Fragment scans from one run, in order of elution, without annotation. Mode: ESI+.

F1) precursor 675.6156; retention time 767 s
50-100%: m/z 494.5661 / 672.6325
20-50%: m/z 95.0906 / 124.0923 / 149.0253 / 184.0744 / 257.2462 / 262.2921 / 264.2679 / 270.2908 / 280.2969 / 282.2795 / 292.2968 / 393.2985 / 394.3517 / 537.4897 / 617.4988 / 673.6100

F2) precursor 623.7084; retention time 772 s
50-100%: m/z 264.3067
20-50%: m/z 252.3031 / 282.3210
5-20%: m/z 198.2539 / 206.7856 / 250.2859 / 254.3191 / 255.3215 / 265.3100 / 266.3162 / 282.3542 / 283.3293 / 351.3523 / 520.6573 / 522.6824 / 605.6592 / 621.6371 / 622.1291

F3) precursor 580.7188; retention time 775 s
50-100%: m/z 254.3199 / 282.3548
20-50%: m/z 298.3539
5-20%: m/z 167.1989 / 240.3024 / 256.3026 / 305.2603 / 311.3345 / 312.3868 / 355.1320 / 447.3991 / 456.5446 / 520.6539 / 522.6627 / 578.6870 / 578.7328 / 578.7935 / 580.7144

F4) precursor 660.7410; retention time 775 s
50-100%: m/z 660.7348
20-50%: m/z 123.1371
5-20%: m/z 122.0849 / 193.0342 / 249.1651 / 291.2728 / 293.2285 / 343.2748 / 350.3159 / 389.0949 / 480.6754 / 541.6143 / 600.6367 / 611.6485 / 613.6691 / 658.4702 / 658.6729 / 658.7282

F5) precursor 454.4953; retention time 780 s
50-100%: m/z 454.4939
5-20%: m/z 198.2197 / 212.2383 / 226.2510 / 227.2509 / 230.2459 / 254.2832 / 255.2822 / 258.2765 / 282.3149 / 436.4846 / 437.4898
0-5%: m/z 84.9256 / 202.2116 / 202.2345 / 231.2558 / 259.2813 / 286.3110

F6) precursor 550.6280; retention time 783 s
50-100%: m/z 550.6232
20-50%: m/z 254.2796 / 282.3134 / 492.5452 / 548.5891
5-20%: m/z 116.0876 / 136.0537 / 166.0970 / 213.2388 / 226.2462 / 229.2042 / 247.9633 / 270.3090 / 283.3170 / 355.1630 / 465.5402 / 495.5759 / 510.5630

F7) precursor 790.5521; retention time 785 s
50-100%: m/z 184.0719
20-50%: m/z 605.5505
5-20%: m/z 149.1331 / 164.0091 / 185.0769 / 494.5533 / 495.5567 / 606.5459 / 607.5679
0-5%: m/z 135.1182 / 185.1006 / 235.0025 / 354.2948 / 511.5519 / 651.5245 / 725.5705 / 726.5430 / 788.5883

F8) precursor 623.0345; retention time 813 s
50-100%: m/z 623.0304
20-50%: m/z 112.0501 / 478.0057 / 478.8390 / 540.0068 / 616.2644
5-20%: m/z 216.0815 / 263.9063 / 309.9438 / 334.8480 / 353.9771 / 431.4358 / 479.0304 / 502.9542 / 518.9268 / 540.0945 / 547.8878 / 578.9258

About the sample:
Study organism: Pseudomonas aeruginosa group
MS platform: maXis
Run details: setting: pH 6; material: sputum culture in artificial CF medium; health: cystic fibrosis
Dataset: WinCF pH Experiments
MassIVE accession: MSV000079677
